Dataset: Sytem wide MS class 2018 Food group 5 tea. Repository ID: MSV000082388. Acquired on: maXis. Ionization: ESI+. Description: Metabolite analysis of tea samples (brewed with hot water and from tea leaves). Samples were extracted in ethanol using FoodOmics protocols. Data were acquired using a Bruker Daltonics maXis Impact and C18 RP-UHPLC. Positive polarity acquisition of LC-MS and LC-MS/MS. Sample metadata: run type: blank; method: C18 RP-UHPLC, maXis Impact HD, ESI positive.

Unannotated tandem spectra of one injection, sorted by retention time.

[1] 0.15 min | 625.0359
mz:477.9901 ab:42, mz:540.0056 ab:111, mz:558.0146 ab:46, mz:622.0289 ab:999, mz:623.0319 ab:168

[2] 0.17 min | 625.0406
mz:475.9937 ab:32, mz:477.9892 ab:47, mz:540.0061 ab:126, mz:558.0160 ab:47, mz:622.0290 ab:999,
mz:623.0315 ab:168

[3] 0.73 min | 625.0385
mz:475.9946 ab:31, mz:477.9892 ab:47, mz:540.0061 ab:127, mz:558.0166 ab:48, mz:622.0289 ab:999,
mz:623.0319 ab:178

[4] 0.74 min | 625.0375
mz:475.9944 ab:31, mz:477.9896 ab:48, mz:540.0059 ab:126, mz:558.0167 ab:45, mz:622.0290 ab:999,
mz:623.0317 ab:175

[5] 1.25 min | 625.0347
mz:475.9937 ab:30, mz:477.9888 ab:53, mz:540.0063 ab:132, mz:558.0170 ab:45, mz:622.0286 ab:999,
mz:623.0317 ab:175

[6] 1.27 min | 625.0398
mz:475.9946 ab:32, mz:477.9893 ab:46, mz:540.0062 ab:119, mz:558.0165 ab:42, mz:622.0291 ab:999,
mz:623.0323 ab:165

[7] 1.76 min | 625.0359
mz:475.9925 ab:31, mz:477.9896 ab:50, mz:540.0062 ab:125, mz:558.0165 ab:43, mz:622.0292 ab:999,
mz:623.0319 ab:173

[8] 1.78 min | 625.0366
mz:477.9889 ab:45, mz:540.0062 ab:117, mz:558.0159 ab:38, mz:622.0287 ab:999, mz:623.0317 ab:170

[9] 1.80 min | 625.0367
mz:393.9707 ab:35, mz:475.9933 ab:32, mz:477.9885 ab:54, mz:540.0056 ab:132, mz:558.0162 ab:46,
mz:622.0289 ab:999, mz:623.0322 ab:168

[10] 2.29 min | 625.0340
mz:477.9888 ab:49, mz:540.0056 ab:125, mz:558.0164 ab:45, mz:622.0291 ab:999, mz:623.0319 ab:174

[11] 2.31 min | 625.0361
mz:477.9897 ab:48, mz:540.0062 ab:119, mz:558.0164 ab:42, mz:622.0294 ab:999, mz:623.0316 ab:165

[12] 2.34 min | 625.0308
mz:477.9896 ab:47, mz:540.0061 ab:124, mz:558.0172 ab:44, mz:622.0291 ab:999, mz:623.0318 ab:170

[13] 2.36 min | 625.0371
mz:477.9891 ab:41, mz:540.0060 ab:116, mz:558.0154 ab:38, mz:622.0290 ab:999, mz:623.0322 ab:173

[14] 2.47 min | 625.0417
mz:477.9886 ab:47, mz:540.0063 ab:114, mz:558.0168 ab:37, mz:622.0291 ab:999, mz:623.0318 ab:165

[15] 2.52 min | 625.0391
mz:477.9884 ab:46, mz:540.0057 ab:121, mz:558.0168 ab:44, mz:622.0287 ab:999, mz:623.0310 ab:169

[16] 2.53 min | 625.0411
mz:477.9902 ab:52, mz:540.0056 ab:125, mz:558.0163 ab:43, mz:622.0294 ab:999, mz:623.0317 ab:172

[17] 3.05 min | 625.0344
mz:477.9883 ab:44, mz:540.0063 ab:108, mz:558.0148 ab:37, mz:622.0287 ab:999, mz:623.0319 ab:178

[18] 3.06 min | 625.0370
mz:393.9698 ab:31, mz:475.9939 ab:30, mz:477.9895 ab:47, mz:540.0063 ab:122, mz:558.0156 ab:43,
mz:622.0291 ab:999, mz:623.0317 ab:167

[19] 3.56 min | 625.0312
mz:475.9926 ab:31, mz:477.9887 ab:46, mz:540.0058 ab:114, mz:558.0167 ab:46, mz:622.0287 ab:999,
mz:623.0317 ab:175

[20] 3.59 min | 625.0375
mz:477.9885 ab:44, mz:540.0066 ab:109, mz:558.0157 ab:41, mz:622.0291 ab:999, mz:623.0315 ab:169

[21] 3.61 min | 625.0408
mz:477.9899 ab:48, mz:540.0060 ab:125, mz:558.0174 ab:41, mz:622.0291 ab:999, mz:623.0316 ab:174

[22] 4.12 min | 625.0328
mz:477.9890 ab:49, mz:540.0057 ab:124, mz:558.0154 ab:44, mz:622.0289 ab:999, mz:623.0322 ab:175

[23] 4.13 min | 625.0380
mz:477.9899 ab:41, mz:540.0062 ab:111, mz:558.0164 ab:40, mz:622.0289 ab:999, mz:623.0312 ab:176

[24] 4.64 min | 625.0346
mz:477.9888 ab:42, mz:540.0065 ab:108, mz:558.0166 ab:38, mz:622.0292 ab:999, mz:623.0319 ab:173

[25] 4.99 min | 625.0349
mz:477.9898 ab:44, mz:540.0059 ab:117, mz:558.0168 ab:38, mz:622.0292 ab:999, mz:623.0319 ab:174

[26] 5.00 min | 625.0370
mz:477.9887 ab:45, mz:540.0056 ab:115, mz:558.0148 ab:43, mz:622.0286 ab:999, mz:623.0321 ab:181

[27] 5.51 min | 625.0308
mz:477.9889 ab:43, mz:540.0060 ab:118, mz:558.0162 ab:41, mz:622.0291 ab:999, mz:623.0313 ab:175

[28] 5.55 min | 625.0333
mz:477.9893 ab:44, mz:540.0060 ab:104, mz:558.0154 ab:39, mz:622.0289 ab:999, mz:623.0316 ab:161

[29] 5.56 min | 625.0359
mz:475.9938 ab:30, mz:477.9886 ab:50, mz:540.0059 ab:121, mz:558.0161 ab:39, mz:622.0291 ab:999,
mz:623.0312 ab:173

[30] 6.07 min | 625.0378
mz:477.9893 ab:42, mz:540.0051 ab:109, mz:558.0145 ab:34, mz:622.0289 ab:999, mz:623.0314 ab:171

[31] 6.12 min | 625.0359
mz:477.9888 ab:42, mz:540.0064 ab:109, mz:558.0175 ab:39, mz:622.0291 ab:999, mz:623.0320 ab:177

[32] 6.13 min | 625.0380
mz:477.9914 ab:48, mz:540.0060 ab:124, mz:558.0166 ab:48, mz:622.0292 ab:999, mz:623.0324 ab:172

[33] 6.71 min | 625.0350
mz:477.9891 ab:48, mz:540.0061 ab:120, mz:558.0172 ab:40, mz:622.0294 ab:999, mz:623.0325 ab:173

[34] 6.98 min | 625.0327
mz:477.9887 ab:46, mz:540.0066 ab:118, mz:558.0159 ab:41, mz:622.0286 ab:999, mz:623.0316 ab:163

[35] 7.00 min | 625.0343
mz:477.9897 ab:43, mz:540.0060 ab:111, mz:558.0168 ab:42, mz:622.0290 ab:999, mz:623.0314 ab:170

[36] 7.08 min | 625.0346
mz:477.9894 ab:45, mz:540.0062 ab:116, mz:558.0169 ab:38, mz:622.0287 ab:999, mz:623.0319 ab:176

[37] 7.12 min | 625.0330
mz:477.9890 ab:36, mz:540.0059 ab:106, mz:558.0159 ab:31, mz:622.0290 ab:999, mz:623.0323 ab:168

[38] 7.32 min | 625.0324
mz:477.9891 ab:45, mz:540.0064 ab:107, mz:558.0172 ab:35, mz:622.0290 ab:999, mz:623.0315 ab:178

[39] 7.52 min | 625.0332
mz:475.9922 ab:31, mz:477.9893 ab:48, mz:540.0062 ab:129, mz:558.0181 ab:48, mz:622.0289 ab:999,
mz:623.0318 ab:165

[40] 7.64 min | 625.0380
mz:477.9886 ab:44, mz:540.0063 ab:116, mz:558.0180 ab:40, mz:622.0292 ab:999, mz:623.0319 ab:162

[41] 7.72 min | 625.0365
mz:477.9895 ab:47, mz:540.0053 ab:125, mz:558.0157 ab:44, mz:622.0291 ab:999, mz:623.0323 ab:164

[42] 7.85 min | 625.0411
mz:477.9894 ab:49, mz:540.0063 ab:119, mz:558.0164 ab:40, mz:622.0293 ab:999, mz:623.0323 ab:163

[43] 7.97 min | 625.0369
mz:477.9888 ab:49, mz:540.0057 ab:124, mz:558.0157 ab:46, mz:622.0289 ab:999, mz:623.0320 ab:170

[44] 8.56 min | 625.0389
mz:477.9895 ab:44, mz:540.0058 ab:121, mz:558.0172 ab:38, mz:622.0291 ab:999, mz:623.0328 ab:170

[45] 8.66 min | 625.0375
mz:477.9886 ab:43, mz:540.0064 ab:111, mz:558.0168 ab:37, mz:622.0292 ab:999, mz:623.0317 ab:165

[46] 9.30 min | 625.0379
mz:393.9715 ab:30, mz:475.9949 ab:33, mz:477.9890 ab:50, mz:540.0056 ab:118, mz:558.0162 ab:40,
mz:622.0292 ab:999, mz:623.0320 ab:167

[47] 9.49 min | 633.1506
mz:227.0433 ab:17, mz:285.0053 ab:16, mz:287.0088 ab:25, mz:299.0618 ab:26, mz:301.0603 ab:27,
mz:355.0675 ab:30, mz:356.0821 ab:18, mz:357.0666 ab:62, mz:361.0234 ab:22, mz:362.0311 ab:17,
mz:373.0979 ab:16, mz:633.1507 ab:999

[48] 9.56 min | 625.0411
mz:477.9897 ab:41, mz:540.0054 ab:114, mz:558.0157 ab:37, mz:622.0287 ab:999, mz:623.0320 ab:158

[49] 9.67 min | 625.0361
mz:477.9887 ab:48, mz:540.0059 ab:114, mz:558.0170 ab:37, mz:622.0290 ab:999, mz:623.0314 ab:169

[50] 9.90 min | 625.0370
mz:477.9894 ab:45, mz:540.0060 ab:113, mz:558.0156 ab:39, mz:622.0291 ab:999, mz:623.0319 ab:166

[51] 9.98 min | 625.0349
mz:477.9899 ab:36, mz:540.0063 ab:103, mz:558.0148 ab:34, mz:622.0292 ab:999, mz:623.0316 ab:164

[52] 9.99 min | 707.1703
mz:707.1675 ab:999

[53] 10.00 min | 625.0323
mz:477.9895 ab:44, mz:540.0064 ab:117, mz:558.0161 ab:40, mz:622.0291 ab:999, mz:623.0318 ab:174

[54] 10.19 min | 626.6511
mz:332.9563 ab:34, mz:393.9695 ab:53, mz:456.9882 ab:38, mz:476.9941 ab:48, mz:477.9920 ab:46,
mz:478.9876 ab:49, mz:540.0036 ab:42, mz:541.0081 ab:143, mz:542.0123 ab:49, mz:559.0155 ab:53,
mz:622.0256 ab:34, mz:623.0326 ab:999, mz:624.0327 ab:671, mz:625.0355 ab:59

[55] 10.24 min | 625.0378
mz:477.9892 ab:44, mz:540.0057 ab:111, mz:558.0156 ab:40, mz:622.0289 ab:999, mz:623.0317 ab:174

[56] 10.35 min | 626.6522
mz:289.9438 ab:40, mz:393.9696 ab:42, mz:394.9741 ab:44, mz:456.9896 ab:39, mz:476.9972 ab:48,
mz:477.9964 ab:46, mz:478.9929 ab:55, mz:540.0058 ab:39, mz:541.0081 ab:159, mz:542.0087 ab:59,
mz:559.0224 ab:53, mz:623.0322 ab:999, mz:624.0344 ab:671, mz:625.0351 ab:77

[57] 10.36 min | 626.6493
mz:393.9712 ab:45, mz:415.9748 ab:35, mz:456.9901 ab:54, mz:457.9877 ab:32, mz:476.9956 ab:58,
mz:477.9872 ab:55, mz:540.0063 ab:35, mz:541.0068 ab:173, mz:542.0114 ab:46, mz:559.0208 ab:61,
mz:622.0293 ab:44, mz:623.0317 ab:999, mz:624.0334 ab:765, mz:625.0360 ab:58

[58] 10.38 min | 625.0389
mz:475.9928 ab:31, mz:477.9899 ab:43, mz:540.0065 ab:119, mz:558.0161 ab:39, mz:622.0289 ab:999,
mz:623.0320 ab:171

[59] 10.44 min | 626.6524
mz:394.9750 ab:31, mz:456.9909 ab:33, mz:476.9940 ab:32, mz:477.9929 ab:47, mz:478.9934 ab:53,
mz:540.0059 ab:47, mz:541.0086 ab:151, mz:542.0143 ab:59, mz:559.0211 ab:60, mz:560.0292 ab:34,
mz:622.0281 ab:51, mz:623.0324 ab:999, mz:624.0329 ab:751, mz:625.0342 ab:101

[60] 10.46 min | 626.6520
mz:351.9569 ab:33, mz:394.9745 ab:36, mz:416.9719 ab:30, mz:456.9905 ab:33, mz:476.9998 ab:38,
mz:477.9928 ab:46, mz:478.9944 ab:55, mz:541.0093 ab:172, mz:542.0138 ab:62, mz:559.0223 ab:52,
mz:622.0277 ab:39, mz:623.0317 ab:999, mz:624.0352 ab:665, mz:625.0360 ab:78

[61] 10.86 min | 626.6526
mz:394.9733 ab:32, mz:414.9754 ab:31, mz:456.9874 ab:39, mz:476.9936 ab:47, mz:477.9907 ab:31,
mz:478.9956 ab:42, mz:540.0044 ab:68, mz:541.0095 ab:168, mz:542.0112 ab:61, mz:559.0170 ab:65,
mz:622.0273 ab:48, mz:623.0314 ab:999, mz:624.0334 ab:726, mz:625.0398 ab:77

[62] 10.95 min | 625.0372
mz:477.9893 ab:51, mz:540.0060 ab:118, mz:558.0156 ab:46, mz:622.0291 ab:999, mz:623.0312 ab:166

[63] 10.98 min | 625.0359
mz:477.9889 ab:40, mz:540.0061 ab:113, mz:558.0173 ab:40, mz:622.0289 ab:999, mz:623.0314 ab:169

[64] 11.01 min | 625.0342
mz:477.9892 ab:49, mz:540.0061 ab:120, mz:558.0168 ab:40, mz:622.0291 ab:999, mz:623.0317 ab:171

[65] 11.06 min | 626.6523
mz:393.9675 ab:61, mz:477.0023 ab:34, mz:477.9918 ab:48, mz:478.9965 ab:64, mz:540.0037 ab:35,
mz:541.0065 ab:152, mz:542.0125 ab:54, mz:559.0156 ab:77, mz:622.0338 ab:47, mz:623.0331 ab:999,
mz:624.0341 ab:687, mz:625.0350 ab:83

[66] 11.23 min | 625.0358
mz:477.9887 ab:40, mz:540.0056 ab:105, mz:558.0164 ab:41, mz:622.0289 ab:999, mz:623.0320 ab:180

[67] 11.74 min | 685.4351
mz:685.4355 ab:999

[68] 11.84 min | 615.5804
mz:173.9908 ab:6, mz:615.5800 ab:999

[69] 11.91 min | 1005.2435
mz:295.9006 ab:61, mz:1003.2436 ab:999, mz:1005.2420 ab:929

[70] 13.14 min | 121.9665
mz:62.9317 ab:488, mz:64.9298 ab:392, mz:83.0620 ab:999, mz:107.0603 ab:617

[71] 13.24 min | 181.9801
mz:57.9363 ab:101, mz:97.9695 ab:145, mz:113.9639 ab:247, mz:114.9565 ab:205, mz:115.9640 ab:88,
mz:116.9719 ab:999, mz:117.9789 ab:101, mz:126.9684 ab:107, mz:130.9637 ab:89, mz:131.9746 ab:142,
mz:135.9572 ab:95, mz:136.9528 ab:108, mz:148.9619 ab:872, mz:158.9564 ab:95

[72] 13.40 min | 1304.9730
mz:266.9064 ab:35, mz:622.0245 ab:79, mz:701.9619 ab:999, mz:702.9655 ab:119, mz:703.9570 ab:479,
mz:704.9592 ab:54, mz:711.9511 ab:55, mz:713.9570 ab:38, mz:739.9572 ab:37, mz:1304.9735 ab:123

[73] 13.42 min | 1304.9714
mz:282.8806 ab:54, mz:295.9123 ab:34, mz:622.0198 ab:71, mz:681.9561 ab:33, mz:701.9589 ab:999,
mz:702.9630 ab:123, mz:703.9581 ab:517, mz:704.9652 ab:80, mz:705.9890 ab:42, mz:711.9639 ab:65,
mz:739.9625 ab:31, mz:1304.9742 ab:92

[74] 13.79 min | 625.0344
mz:477.9891 ab:38, mz:540.0060 ab:108, mz:558.0169 ab:37, mz:622.0288 ab:999, mz:623.0317 ab:174

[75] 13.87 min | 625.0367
mz:477.9895 ab:39, mz:540.0063 ab:106, mz:558.0160 ab:40, mz:622.0290 ab:999, mz:623.0319 ab:177

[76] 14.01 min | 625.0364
mz:477.9887 ab:44, mz:540.0062 ab:110, mz:558.0170 ab:37, mz:622.0289 ab:999, mz:623.0319 ab:173
